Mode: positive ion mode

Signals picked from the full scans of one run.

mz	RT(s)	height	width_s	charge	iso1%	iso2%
169.046	146	6.6e3	80	-	-	-
820.928	146	4.6e3	2	-	-	-
362.191	146	4.2e3	2	-	-	-
236.992	146	2.8e3	6	-	-	-
413.206	146	2.7e3	2	-	-	-
560.272	146	4.9e3	3	-	-	-
420.454	146	3.7e3	2	2	40	-
283.175	146	1.2e4	2	-	-	-
533.866	146	6.1e3	2	-	-	-
533.666	146	5.2e3	2	-	-	-
666.824	146	4.8e3	2	2	103	-
534.263	146	3.2e3	2	-	-	-
667.078	147	5.6e3	2	-	-	-
534.064	147	4.6e3	2	-	-	-
129.977	147	3.0e3	3	-	-	-
686.312	147	2.3e3	2	-	-	-
265.196	147	2.3e3	3	-	-	-
155.154	147	6.7e3	3	-	-	-
504.935	147	6.3e3	3	3	87	-
298.039	147	3.3e3	1	-	-	-
255.945	147	1.6e4	34	-	-	-
316.210	147	4.1e3	2	-	-	-
571.305	147	3.4e3	3	3	106	-
317.669	147	3.4e3	2	-	-	-
230.889	148	2.7e3	57	-	-	-
257.975	148	9.1e3	3	-	-	-
622.313	148	2.4e3	3	-	-	-
118.122	148	5.7e3	42	-	-	-
420.705	148	3.2e3	5	2	37	-
420.954	148	3.0e3	2	-	-	-
437.727	148	2.4e3	3	-	-	-
470.722	149	1.6e4	2	1	13	-
560.599	149	5.2e3	3	3	87	-
821.420	149	5.1e3	3	2	79	-
326.802	149	5.1e3	2	3	51	-
489.698	149	3.9e3	2	-	-	-
282.903	149	3.1e3	6	-	-	-
491.756	149	2.4e3	2	-	-	-
301.119	149	9.8e3	4	1	14	-
258.133	149	2.7e3	4	-	-	-
244.152	149	6.0e3	2	-	-	-
458.582	149	3.6e3	2	3	72	-
258.130	149	2.7e3	9	-	-	-
130.017	149	2.5e3	2	-	-	-
384.772	149	1.2e4	2	2	44	-
257.979	149	9.1e3	7	-	-	-
333.877	149	2.5e3	3	3	69	-
571.627	149	2.4e3	2	-	-	-
147.035	149	2.3e3	10	-	-	-
351.211	149	2.2e3	3	-	-	-
505.263	150	8.8e3	3	3	62	-
382.160	150	7.6e3	3	-	-	-
174.021	150	7.3e3	2	-	-	-
768.537	150	3.4e3	2	-	-	-
218.974	150	2.7e3	21	-	-	-
146.029	150	2.4e3	59	-	-	-
268.656	150	9.1e3	2	2	33	-
177.138	150	2.7e3	3	-	-	-
257.187	150	5.5e3	3	-	-	-
359.230	150	2.4e3	3	-	-	-
438.915	151	6.5e3	2	3	60	-
344.184	151	2.9e3	2	-	-	-
188.920	151	1.1e4	1	-	-	-
318.878	151	9.6e3	2	-	-	-
88.023	151	8.6e3	2	-	-	-
231.907	151	7.1e3	44	-	-	-
241.994	151	6.9e3	1	-	-	-
151.035	151	6.7e3	72	-	-	-
280.097	151	6.6e3	1	-	-	-
100.113	151	6.5e3	2	-	-	-
558.286	151	4.6e3	2	-	-	-
216.951	151	2.9e3	38	-	-	-
275.983	151	2.9e3	11	-	-	-
585.373	151	9.1e3	3	1	28	-
120.081	151	5.9e3	3	-	-	-
167.012	152	1.7e4	87	-	-	-
429.205	152	4.7e3	3	-	-	-
129.979	152	3.0e3	31	-	-	-
293.190	152	2.7e3	2	-	-	-
616.315	152	3.1e3	3	-	-	-
616.723	152	3.1e3	3	-	-	-
556.484	152	2.6e3	2	-	-	-
510.582	152	2.3e3	2	3	86	-
176.553	152	3.3e3	264	-	-	-
616.515	152	3.2e3	2	-	-	-
295.132	152	2.7e3	2	-	-	-
513.933	152	2.2e3	2	3	54	-
528.270	152	2.2e3	4	-	-	-
255.945	153	1.8e4	14	-	-	-
282.907	153	3.4e3	4	-	-	-
820.907	153	2.9e3	2	2	92	-
130.158	153	1.2e4	2	1	10	-
533.278	153	3.1e3	2	2	54	-
533.534	153	2.9e3	2	-	-	-
218.974	153	2.7e3	10	-	-	-
560.589	153	2.2e3	3	-	-	-
327.200	153	1.5e4	2	1	17	-
344.227	153	1.1e4	2	1	13	-
365.155	153	2.5e3	2	-	-	-
258.133	153	2.5e3	2	-	-	-
298.040	154	3.3e3	12	-	-	-
396.172	154	2.6e3	2	-	-	-
366.163	154	2.4e3	2	-	-	-
89.507	154	2.2e3	55	-	-	-
147.091	154	4.5e3	2	-	-	-
263.928	154	2.3e3	4	-	-	-
653.328	154	8.1e3	2	1	37	-
346.137	154	3.9e3	2	2	40	-
552.254	154	3.4e3	2	2	68	-
463.908	154	2.3e3	2	3	89	-
472.788	155	4.7e3	4	2	36	-
472.289	155	9.7e3	3	2	53	-
372.219	155	5.5e3	3	2	43	-
526.294	155	4.8e3	2	-	-	-
526.042	155	4.8e3	3	2	64	-
494.269	155	3.2e3	3	2	65	-
316.052	156	2.3e3	31	-	-	-
246.170	156	5.7e3	2	-	-	-
572.299	156	3.3e3	3	3	72	-
660.629	156	1.5e4	2	-	-	-
661.199	156	6.1e3	3	-	-	-
925.078	156	4.4e3	3	-	-	-
271.920	156	3.1e3	3	-	-	-
616.778	156	3.0e3	2	-	-	-
578.802	156	2.5e3	4	-	-	-
950.292	156	2.4e3	3	-	-	-
660.775	156	1.9e4	2	-	-	-
710.362	156	1.8e4	2	-	-	-
660.917	156	1.8e4	2	-	-	-
770.567	156	1.5e4	2	3	120	-
621.319	156	1.3e4	2	-	-	-
661.059	156	1.2e4	2	-	-	-
771.068	156	1.1e4	3	-	-	-
709.650	156	1.1e4	3	1	39	-
993.501	156	1.1e4	2	1	11	-
578.302	156	1.1e4	2	-	-	-
993.704	156	1.1e4	2	-	-	-
621.571	156	1.0e4	2	-	-	-
578.429	156	1.0e4	2	-	-	-
710.506	156	9.6e3	2	-	-	-
621.195	156	9.4e3	2	2	65	-
827.753	156	8.7e3	2	1	75	-
924.677	156	7.5e3	2	-	-	-
679.067	156	7.3e3	2	-	-	-
993.906	156	7.3e3	2	-	-	-
578.554	156	7.0e3	2	-	-	-
679.213	156	6.6e3	2	-	-	-
924.878	156	6.5e3	2	-	-	-
792.078	156	6.3e3	2	-	-	-
770.400	156	6.1e3	3	1	62	-
661.207	156	6.1e3	3	-	-	-
834.414	156	5.9e3	2	3	87	-
660.490	156	5.6e3	3	1	30	-
679.353	156	5.4e3	2	-	-	-
670.925	156	5.3e3	2	-	-	-
924.473	156	5.3e3	3	1	27	-
678.927	156	5.3e3	2	-	-	-
994.103	156	4.7e3	2	-	-	-
834.247	156	4.7e3	2	3	132	-
791.911	156	4.5e3	3	3	127	-
792.410	156	4.4e3	2	-	-	-
661.344	156	4.1e3	3	-	-	-
452.726	156	3.9e3	3	2	53	-
621.072	156	3.9e3	3	-	-	-
578.052	156	3.8e3	2	-	-	-
621.821	156	3.7e3	2	-	-	-
594.313	156	3.6e3	2	-	-	-
777.057	156	3.5e3	2	-	-	-
594.435	156	3.3e3	2	-	-	-
679.494	156	3.1e3	2	-	-	-
671.207	156	3.1e3	3	-	-	-
715.368	156	3.0e3	3	-	-	-
925.283	156	2.9e3	2	-	-	-
715.212	156	2.8e3	2	-	-	-
993.103	156	2.7e3	2	-	-	-
594.187	156	2.7e3	2	-	-	-
236.995	156	2.7e3	2	-	-	-
594.565	156	2.6e3	2	-	-	-
776.887	156	2.6e3	2	3	138	-
932.265	156	2.5e3	2	-	-	-
950.490	156	2.4e3	2	-	-	-
678.780	156	2.4e3	2	-	-	-
680.806	156	2.3e3	3	2	64	-
694.785	156	2.3e3	2	-	-	-
621.446	157	1.3e4	2	-	-	-
448.187	157	9.3e3	2	3	63	-
993.304	157	8.4e3	2	1	32	-
578.176	157	6.8e3	3	2	55	-
671.060	157	4.6e3	3	-	-	-
749.392	157	4.2e3	2	-	-	-
782.576	157	4.2e3	3	3	83	-
671.778	157	4.0e3	2	2	71	-
642.480	157	3.8e3	2	-	-	-
782.407	157	3.8e3	2	2	92	-
670.776	157	3.8e3	3	-	-	-
715.356	157	3.5e3	2	-	-	-
642.335	157	3.3e3	3	-	-	-
642.621	157	3.2e3	2	-	-	-
749.224	157	2.8e3	2	3	129	-
671.346	157	2.7e3	3	-	-	-
